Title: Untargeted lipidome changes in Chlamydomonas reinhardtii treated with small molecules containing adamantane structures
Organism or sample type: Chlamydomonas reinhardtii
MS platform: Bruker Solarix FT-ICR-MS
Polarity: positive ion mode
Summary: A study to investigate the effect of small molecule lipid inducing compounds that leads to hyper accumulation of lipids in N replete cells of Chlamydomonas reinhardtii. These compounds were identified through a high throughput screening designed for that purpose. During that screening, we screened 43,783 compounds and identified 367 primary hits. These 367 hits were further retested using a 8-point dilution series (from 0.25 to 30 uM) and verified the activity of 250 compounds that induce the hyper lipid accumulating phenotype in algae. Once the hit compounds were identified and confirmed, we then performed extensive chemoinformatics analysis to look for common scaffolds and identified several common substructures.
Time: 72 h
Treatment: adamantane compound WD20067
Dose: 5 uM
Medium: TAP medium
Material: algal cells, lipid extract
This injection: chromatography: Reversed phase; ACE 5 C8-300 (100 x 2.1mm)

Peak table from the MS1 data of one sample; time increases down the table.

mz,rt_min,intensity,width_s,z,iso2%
910.582,24.26,3.9e6,3,-,-
704.479,24.26,2.7e6,3,-,-
910.459,24.26,2.5e6,9,1,-
886.614,24.26,2.3e6,9,-,-
911.534,24.26,2.3e6,9,-,-
1002.634,24.26,2.3e6,9,1,-
778.575,24.26,2.1e6,7,-,-
748.499,24.28,9.3e6,5,-,-
730.441,24.28,7.9e6,13,1,-
869.495,24.28,7.4e6,9,1,-
1932.305,24.28,5.3e6,6,-,-
714.489,24.28,3.9e6,9,1,-
1734.101,24.28,2.6e6,11,1,76
685.186,24.28,2.5e6,19,-,-
750.507,24.28,2.3e6,7,-,-
878.659,24.28,2.0e6,21,1,-
910.618,24.29,1.0e7,7,1,19
788.571,24.29,6.1e6,8,-,-
872.514,24.29,5.4e6,4,-,-
468.826,24.30,8.2e6,10,-,-
814.580,24.30,7.4e6,4,-,-
869.451,24.30,6.0e6,13,-,-
1633.069,24.30,2.3e6,10,1,-
941.589,24.31,7.7e6,9,1,21
910.532,24.31,3.9e6,11,-,-
365.252,24.31,3.2e6,19,2,-
705.507,24.31,2.9e6,9,-,-
730.506,24.32,1.1e7,8,1,14
730.485,24.32,8.7e6,13,1,17
1479.862,24.32,2.8e6,5,-,-
740.398,24.33,8.6e6,21,1,14
1479.960,24.33,6.2e6,22,1,46
370.232,24.33,4.1e6,25,2,-
870.454,24.33,3.8e6,13,-,-
777.570,24.33,3.6e6,5,-,-
1632.855,24.33,2.2e6,3,1,94
312.219,24.34,8.0e6,15,-,-
312.254,24.34,6.7e6,6,3,-
936.796,24.34,6.0e6,4,1,-
942.496,24.34,3.8e6,13,-,-
937.318,24.34,3.0e6,10,-,-
1857.939,24.34,2.3e6,5,-,-
789.575,24.35,2.5e6,14,-,-
742.511,24.36,3.7e6,16,-,-
1004.585,24.36,3.6e6,14,-,-
788.589,24.36,3.1e6,15,-,-
370.245,24.36,2.2e6,23,-,-
1932.335,24.38,5.4e6,27,-,-
1757.608,24.38,4.8e6,10,1,-
941.417,24.38,3.2e6,13,1,-
187.341,24.38,2.6e6,10,-,-
599.489,24.38,2.6e6,25,-,-
1005.663,24.38,2.3e6,6,-,-
686.183,24.38,2.2e6,16,-,-
234.156,24.39,9.2e6,7,-,-
312.552,24.39,4.8e6,13,-,-
684.186,24.39,4.4e6,17,-,-
234.174,24.39,4.1e6,9,-,-
1658.521,24.39,4.0e6,15,1,50
187.336,24.39,3.7e6,4,-,-
577.508,24.39,2.8e6,15,-,-
470.761,24.39,2.3e6,11,2,-
312.222,24.40,7.4e6,9,-,-
941.492,24.40,6.5e6,13,-,-
1855.855,24.40,6.5e6,4,-,-
1854.506,24.40,6.0e6,13,1,89
187.330,24.40,4.3e6,7,-,-
156.109,24.40,3.9e6,8,-,-
234.411,24.40,3.9e6,12,-,-
1859.185,24.40,3.3e6,12,-,-
187.334,24.40,3.0e6,13,-,-
312.244,24.41,1.0e7,4,-,-
1758.112,24.41,5.3e6,11,1,-
312.544,24.41,4.8e6,16,-,-
234.168,24.41,4.6e6,9,-,-
2217.340,24.41,3.0e6,5,1,-
1757.108,24.41,2.3e6,11,-,-
252.190,24.42,5.9e6,7,-,-
252.185,24.42,4.9e6,9,-,-
936.197,24.42,3.8e6,12,-,-
816.615,24.42,3.8e6,15,-,-
187.336,24.42,3.8e6,5,-,-
1858.027,24.42,3.6e6,3,-,-
378.785,24.43,8.3e6,9,-,-
468.276,24.43,8.2e6,7,-,-
1936.510,24.43,5.8e6,27,-,-
234.406,24.43,5.7e6,11,-,-
1855.710,24.43,5.6e6,9,1,-
234.156,24.44,9.1e6,7,-,-
936.889,24.44,5.0e6,7,-,-
1004.689,24.44,4.2e6,16,1,-
187.327,24.44,3.6e6,11,-,-
1658.833,24.44,3.1e6,5,-,-
469.326,24.44,2.7e6,20,-,-
312.583,24.44,2.3e6,4,-,-
2216.806,24.44,2.3e6,5,-,-
936.980,24.44,2.0e6,5,-,-
252.212,24.45,9.7e6,4,-,-
941.575,24.45,8.9e6,6,1,16
468.392,24.45,7.5e6,4,-,-
1857.522,24.45,2.4e6,13,1,-
936.119,24.45,2.0e6,4,-,-
189.138,24.46,7.5e6,4,-,-
312.194,24.48,8.9e6,13,3,-
814.480,24.48,6.9e6,18,1,15
468.766,24.48,6.6e6,12,-,-
468.368,24.48,5.7e6,12,-,-
407.279,24.48,5.4e6,14,2,-
252.215,24.48,5.0e6,4,-,-
234.170,24.48,3.5e6,3,-,-
407.296,24.48,3.2e6,13,2,-
1944.913,24.48,3.0e6,30,-,-
756.758,24.48,2.4e6,4,-,-
936.822,24.49,4.8e6,9,1,-
187.323,24.49,2.3e6,11,-,-
378.814,24.50,5.8e6,6,-,-
252.514,24.50,5.4e6,15,-,-
1418.953,24.50,3.0e6,19,-,-
290.522,24.50,2.5e6,10,-,-
420.795,24.51,2.4e6,16,-,-
189.138,24.52,7.7e6,5,2,-
189.388,24.52,6.4e6,14,-,-
312.211,24.52,6.2e6,6,-,-
950.486,24.52,4.3e6,19,-,-
841.505,24.52,3.4e6,21,1,-
1676.115,24.52,3.0e6,10,1,-
312.184,24.52,2.2e6,8,-,-
756.863,24.52,2.2e6,6,-,-
189.397,24.52,2.1e6,7,-,-
252.211,24.53,9.4e6,11,-,-
814.416,24.53,6.1e6,13,1,17
1790.100,24.53,5.1e6,11,1,62
189.157,24.53,4.8e6,8,-,-
740.345,24.53,4.2e6,14,1,-
841.436,24.53,3.7e6,13,1,-
798.534,24.53,3.7e6,7,-,-
962.641,24.53,3.6e6,9,-,-
937.789,24.53,3.1e6,3,-,-
1419.956,24.53,3.0e6,20,1,-
435.710,24.53,2.1e6,7,-,-
189.392,24.54,4.6e6,13,-,-
151.319,24.54,4.4e6,5,-,-
798.594,24.54,2.7e6,13,1,-
189.160,24.54,2.6e6,9,-,-
622.610,24.54,2.3e6,11,1,-
370.255,24.54,2.0e6,24,2,-
741.489,24.55,1.2e7,12,-,-
378.798,24.55,8.3e6,11,-,-
871.675,24.55,8.1e6,5,-,-
290.500,24.55,7.8e6,12,-,-
252.528,24.55,6.2e6,10,-,-
778.525,24.55,3.6e6,15,-,-
436.294,24.55,3.0e6,3,-,-
1675.113,24.55,2.9e6,10,-,-
951.490,24.55,2.4e6,19,-,-
174.306,24.55,2.3e6,5,-,-
770.553,24.55,2.2e6,8,-,-
189.152,24.56,1.1e7,5,-,-
842.643,24.56,7.4e6,3,1,-
1687.105,24.56,4.6e6,9,1,63
151.317,24.56,4.4e6,9,-,-
151.316,24.56,3.8e6,7,-,-
151.321,24.56,3.0e6,6,-,-
189.134,24.56,2.5e6,13,-,-
770.599,24.56,2.3e6,7,1,-
151.313,24.56,2.1e6,14,-,-
757.198,24.56,2.1e6,7,-,-
757.309,24.57,7.6e6,12,-,-
757.661,24.57,7.1e6,7,-,-
252.537,24.57,3.2e6,11,-,-
1635.060,24.57,2.7e6,12,1,-
217.880,24.57,2.5e6,10,-,-
951.561,24.59,5.6e6,15,1,-
757.720,24.59,5.5e6,8,-,-
1408.030,24.59,4.6e6,12,1,47
871.828,24.59,4.3e6,9,-,-
757.246,24.59,3.6e6,7,-,-
757.778,24.59,3.1e6,7,-,-
1924.037,24.59,3.0e6,30,-,-
1439.934,24.59,2.9e6,10,-,-
189.399,24.59,2.7e6,7,-,-
894.460,24.59,2.4e6,6,-,-
870.562,24.59,2.2e6,11,-,-
436.212,24.59,2.2e6,8,-,-
756.105,24.59,2.1e6,5,-,-
378.746,24.60,1.1e7,13,2,-
842.629,24.60,7.4e6,5,1,-
252.508,24.60,6.5e6,13,-,-
742.488,24.60,2.5e6,12,-,-
730.527,24.61,8.8e6,12,1,-
893.501,24.61,7.7e6,14,-,-
579.523,24.61,3.7e6,10,1,-
748.507,24.61,3.5e6,14,1,-
1496.003,24.61,3.1e6,14,-,-
716.489,24.61,2.9e6,9,-,-
769.503,24.61,2.8e6,9,-,-
378.733,24.61,2.6e6,13,-,-
174.313,24.61,2.3e6,11,-,-
768.382,24.61,2.3e6,9,-,-
189.385,24.61,2.2e6,11,-,-
